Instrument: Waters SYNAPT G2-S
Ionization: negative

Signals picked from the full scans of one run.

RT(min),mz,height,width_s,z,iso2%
13.71,307.855,1.5e3,28,-,-
13.71,323.854,7.7e2,48,-,-
13.71,469.780,6.4e2,16,-,-
13.71,217.861,4.8e2,28,-,-
13.71,624.802,3.9e2,44,-,-
13.71,339.828,3.9e2,15,-,-
13.71,221.838,3.8e2,20,-,-
13.71,162.933,3.7e2,36,-,-
13.71,422.821,3.5e2,33,-,-
13.71,346.806,3.0e2,33,-,-
13.71,531.753,2.9e2,36,-,-
13.71,275.905,2.4e2,44,-,-
13.71,306.830,2.1e2,25,-,-
13.71,312.840,2.0e2,36,-,-
13.71,330.879,2.0e2,69,-,-
13.71,543.788,1.8e2,20,-,-
13.77,488.827,1.5e3,33,1,-
13.77,240.904,1.4e3,33,-,-
13.77,291.883,1.2e3,28,-,-
13.77,278.852,1.0e3,33,-,-
13.77,163.941,9.3e2,48,-,-
13.77,350.857,9.2e2,28,-,-
13.77,294.829,8.4e2,36,-,-
13.77,218.868,8.2e2,28,-,-
13.77,206.973,7.0e2,23,-,-
13.77,556.813,6.5e2,33,1,-
13.77,537.765,6.3e2,16,-,-
13.77,482.808,5.2e2,24,-,-
13.77,618.786,5.1e2,28,-,-
13.77,241.905,4.9e2,24,-,-
13.77,250.840,4.7e2,36,-,-
13.77,149.928,4.1e2,36,-,-
13.77,285.908,3.9e2,60,-,-
13.77,388.802,3.6e2,44,-,-
13.77,673.740,3.2e2,28,-,-
13.77,376.880,3.1e2,33,-,-
13.77,137.899,3.1e2,31,-,-
13.77,392.779,3.1e2,56,-,-
13.77,410.784,2.5e2,43,-,-
13.77,667.725,1.9e2,24,-,-
13.83,143.935,1.0e3,36,-,-
13.83,149.908,1.0e3,43,-,-
13.83,211.908,9.7e2,36,-,-
13.83,263.865,9.0e2,28,-,-
13.83,161.926,7.9e2,48,-,-
13.83,418.843,6.4e2,20,-,-
13.83,605.752,6.1e2,16,-,-
13.83,354.835,5.9e2,33,-,-
13.83,495.739,5.2e2,24,-,-
13.83,191.936,5.1e2,33,-,-
13.83,359.870,5.1e2,48,-,-
13.83,463.767,4.9e2,36,-,-
13.83,506.770,4.5e2,23,-,-
13.83,346.840,4.4e2,36,-,-
13.83,245.895,3.7e2,31,-,-
13.83,244.887,3.7e2,31,-,-
13.83,478.767,3.6e2,31,-,-
13.83,190.873,3.5e2,31,-,-
13.83,508.772,3.4e2,24,-,-
13.83,401.834,3.2e2,12,-,-
13.83,311.832,3.2e2,31,-,-
13.83,560.791,3.0e2,39,-,-
13.83,496.784,2.8e2,48,-,-
13.83,563.728,2.4e2,28,-,-
13.83,162.982,2.0e2,48,-,-
13.90,167.918,1.1e3,48,-,-
13.90,297.900,9.7e2,67,-,-
13.90,117.936,7.4e2,28,-,-
13.90,391.843,6.1e2,56,-,-
13.90,428.792,4.5e2,40,-,-
13.90,260.862,4.0e2,31,-,-
13.90,550.797,3.6e2,33,-,-
13.90,478.773,3.4e2,28,-,-
13.90,452.812,3.2e2,35,-,-
13.90,375.846,3.1e2,43,-,-
13.90,244.879,2.9e2,59,-,-
13.90,445.829,1.9e2,15,-,-
13.90,491.806,1.9e2,39,-,-
13.90,564.768,1.5e2,47,-,-
13.90,319.875,1.3e2,39,-,-
13.96,492.804,8.7e2,48,1,-
13.96,482.812,5.9e2,16,-,-
13.96,196.913,5.3e2,39,-,-
13.96,595.696,4.0e2,28,-,-
13.96,375.841,3.0e2,48,-,-
13.96,206.850,2.6e2,28,-,-
13.96,421.811,2.4e2,56,-,-
13.96,574.752,2.2e2,39,-,-
13.96,659.707,2.1e2,51,-,-
13.96,469.820,2.1e2,41,-,-
14.04,279.857,4.7e2,39,-,-
14.04,425.819,3.6e2,39,-,-
14.04,273.861,2.7e2,24,-,-
14.04,439.821,2.4e2,43,-,-
14.04,631.716,2.4e2,20,-,-
14.04,644.744,2.2e2,28,-,-
14.04,265.824,1.9e2,59,-,-
14.04,438.784,1.6e2,21,-,-
14.10,153.921,2.6e2,31,-,-
14.10,414.762,2.2e2,24,-,-
